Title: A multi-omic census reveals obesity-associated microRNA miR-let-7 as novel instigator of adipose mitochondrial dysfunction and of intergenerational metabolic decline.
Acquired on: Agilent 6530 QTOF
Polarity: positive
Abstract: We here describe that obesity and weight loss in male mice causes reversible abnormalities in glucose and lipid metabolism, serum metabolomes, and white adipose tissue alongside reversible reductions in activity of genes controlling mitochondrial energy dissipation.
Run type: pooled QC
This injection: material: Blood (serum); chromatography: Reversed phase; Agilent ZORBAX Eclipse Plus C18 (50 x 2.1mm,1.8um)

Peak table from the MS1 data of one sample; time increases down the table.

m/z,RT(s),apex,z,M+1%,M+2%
511.177,128,9.1e2,-,-,-
159.024,129,2.5e3,-,-,-
537.170,129,2.4e3,1,33,-
575.126,129,2.0e3,1,33,-
198.000,129,9.0e2,-,-,-
183.985,129,8.5e2,-,-,-
374.168,129,8.5e2,-,-,-
408.149,129,3.6e3,1,20,-
277.147,129,1.1e3,-,-,-
316.133,129,9.0e2,-,-,-
367.150,129,8.5e2,-,-,-
389.134,129,7.9e2,-,-,-
140.960,129,7.7e2,-,-,-
404.129,129,2.6e3,1,29,-
151.036,129,1.1e3,-,-,-
101.077,129,7.3e2,-,-,-
130.965,130,8.4e2,-,-,-
241.157,130,7.0e2,-,-,-
167.014,131,1.4e3,-,-,-
224.128,131,1.1e3,-,-,-
207.985,131,8.0e2,-,-,-
234.135,131,1.2e3,-,-,-
263.080,131,9.8e2,-,-,-
162.112,131,9.3e2,-,-,-
138.966,131,7.5e2,-,-,-
164.075,132,3.7e3,-,-,-
186.071,132,1.1e3,-,-,-
104.107,132,8.0e2,-,-,-
109.076,132,7.8e2,-,-,-
159.969,132,7.1e2,-,-,-
130.044,132,1.1e3,-,-,-
110.011,133,1.6e3,-,-,-
326.085,133,1.1e3,-,-,-
152.023,133,9.2e2,-,-,-
263.075,133,9.2e2,-,-,-
140.964,133,8.4e2,-,-,-
195.996,133,7.4e2,-,-,-
130.524,133,7.0e2,-,-,-
128.071,133,8.1e2,-,-,-
203.052,133,1.9e3,-,-,-
142.053,133,7.3e2,-,-,-
156.047,134,1.4e3,-,-,-
68.994,134,7.0e2,-,-,-
199.999,134,6.9e2,-,-,-
149.019,134,2.6e3,-,-,-
131.930,134,1.5e3,-,-,-
167.011,134,1.1e3,-,-,-
181.988,134,1.0e3,-,-,-
91.505,134,6.9e2,-,-,-
216.044,134,1.2e3,-,-,-
419.317,134,9.1e2,-,-,-
186.076,134,8.8e2,-,-,-
146.076,134,8.0e2,-,-,-
127.037,135,1.5e3,-,-,-
268.102,135,1.1e3,-,-,-
61.038,135,1.0e3,-,-,-
168.064,135,8.8e2,-,-,-
189.007,135,8.5e2,-,-,-
224.999,135,7.2e2,-,-,-
188.050,135,1.3e3,-,-,-
240.121,135,1.4e3,-,-,-
90.507,135,1.1e3,-,-,-
223.987,135,7.3e2,-,-,-
147.076,136,1.2e3,-,-,-
139.963,136,1.1e3,-,-,-
174.956,136,8.5e2,-,-,-
85.029,136,1.0e3,-,-,-
144.061,136,1.1e3,-,-,-
130.046,136,9.6e2,-,-,-
207.986,136,8.2e2,-,-,-
147.073,137,8.2e2,-,-,-
159.063,137,1.1e3,-,-,-
129.056,137,7.6e2,-,-,-
260.150,137,9.0e2,-,-,-
184.986,138,8.5e2,-,-,-
257.965,138,7.3e2,-,-,-
175.047,138,7.7e2,-,-,-
230.156,138,1.3e3,-,-,-
180.990,138,9.5e2,-,-,-
117.090,139,1.4e3,-,-,-
157.083,139,1.4e3,-,-,-
135.101,139,2.2e3,-,-,-
370.158,139,3.4e3,-,-,-
243.133,139,2.5e3,-,-,-
181.990,139,8.3e2,-,-,-
464.082,140,2.2e3,1,28,-
133.106,140,1.1e3,-,-,-
221.093,140,3.7e3,-,-,-
224.128,140,1.2e3,-,-,-
184.059,140,1.1e3,-,-,-
139.965,141,1.1e3,-,-,-
178.123,141,1.4e3,-,-,-
268.104,141,1.1e3,-,-,-
144.100,141,1.2e3,-,-,-
137.048,141,1.1e3,-,-,-
186.074,141,7.9e2,-,-,-
274.126,142,2.3e3,-,-,-
174.954,142,9.0e2,-,-,-
197.997,142,7.7e2,-,-,-
419.320,142,7.3e2,-,-,-
441.298,142,6.9e2,-,-,-
136.051,143,3.0e3,-,-,-
149.018,143,2.8e3,-,-,-
188.051,143,2.5e3,-,-,-
216.045,143,2.0e3,-,-,-
127.038,143,1.3e3,-,-,-
144.063,143,1.1e3,-,-,-
199.999,143,8.1e2,-,-,-
219.038,143,7.2e2,-,-,-
233.059,143,2.4e3,-,-,-
98.984,143,1.9e3,-,-,-
266.025,143,8.0e2,-,-,-
419.314,143,8.2e2,-,-,-
225.000,144,1.3e3,-,-,-
142.962,144,1.2e3,-,-,-
182.081,144,8.0e2,-,-,-
262.164,144,7.2e2,-,-,-
42.034,144,7.2e2,-,-,-
110.010,145,1.4e3,-,-,-
68.993,145,7.7e2,-,-,-
160.077,145,1.8e3,-,-,-
195.994,145,1.2e3,-,-,-
124.087,145,1.1e3,-,-,-
139.964,145,1.1e3,-,-,-
349.111,146,6.8e2,-,-,-
146.078,146,8.3e2,-,-,-
302.161,146,7.0e2,-,-,-
230.098,147,1.0e3,-,-,-
183.989,147,6.9e2,-,-,-
159.966,147,8.6e2,-,-,-
181.987,147,7.2e2,-,-,-
194.116,148,1.1e3,-,-,-
152.024,148,1.1e3,-,-,-
90.009,148,7.4e2,-,-,-
174.961,148,7.3e2,-,-,-
241.154,148,9.8e2,-,-,-
142.053,148,7.4e2,-,-,-
259.127,148,2.9e3,-,-,-
183.986,148,9.9e2,-,-,-
130.967,148,8.4e2,-,-,-
96.964,148,7.6e2,-,-,-
154.969,149,1.2e3,-,-,-
147.076,149,9.6e2,-,-,-
186.074,149,8.0e2,-,-,-
315.999,149,2.9e3,-,-,-
159.003,149,1.4e3,-,-,-
184.095,150,7.0e2,-,-,-
128.070,150,1.3e3,-,-,-
131.069,150,1.1e3,-,-,-
171.991,150,9.0e2,-,-,-
168.061,150,8.0e2,-,-,-
152.027,150,7.7e2,-,-,-
156.045,150,1.5e3,-,-,-
469.104,150,1.3e3,-,-,-
269.175,150,9.7e2,-,-,-
207.986,150,9.3e2,-,-,-
174.955,151,9.8e2,-,-,-
96.961,151,9.3e2,-,-,-
130.044,151,8.9e2,-,-,-
204.122,151,8.5e2,-,-,-
209.040,151,1.8e3,-,-,-
195.995,151,9.1e2,-,-,-
147.108,151,8.6e2,-,-,-
144.065,152,3.7e3,-,-,-
249.029,152,1.0e3,-,-,-
183.103,152,9.7e2,-,-,-
108.961,152,8.8e2,-,-,-
257.969,152,7.3e2,-,-,-
116.071,152,8.6e2,-,-,-
140.961,152,7.9e2,-,-,-
236.939,152,7.3e2,-,-,-
119.071,152,3.6e3,-,-,-
103.039,152,3.1e3,-,-,-
147.069,152,2.9e3,-,-,-
87.045,152,1.6e3,-,-,-
389.129,152,9.4e2,-,-,-
218.995,153,1.6e3,-,-,-
367.153,153,7.1e2,-,-,-
235.047,153,2.5e3,-,-,-
191.052,153,7.1e2,-,-,-
45.034,153,1.6e3,-,-,-
196.154,153,9.9e2,-,-,-
174.952,153,8.1e2,-,-,-
154.967,154,9.4e2,-,-,-
103.012,154,9.2e2,-,-,-
205.017,154,8.1e2,-,-,-
171.993,154,7.0e2,-,-,-
263.077,154,1.2e3,-,-,-
130.966,155,1.1e3,-,-,-
183.985,155,7.6e2,-,-,-
169.047,155,1.7e3,-,-,-
419.311,156,7.6e2,-,-,-
193.929,156,6.8e2,-,-,-
230.102,156,6.8e2,-,-,-
184.986,156,1.2e3,-,-,-
140.963,156,7.4e2,-,-,-
257.967,156,6.9e2,-,-,-
249.143,156,2.0e3,-,-,-
142.961,156,1.2e3,-,-,-
207.983,156,8.5e2,-,-,-
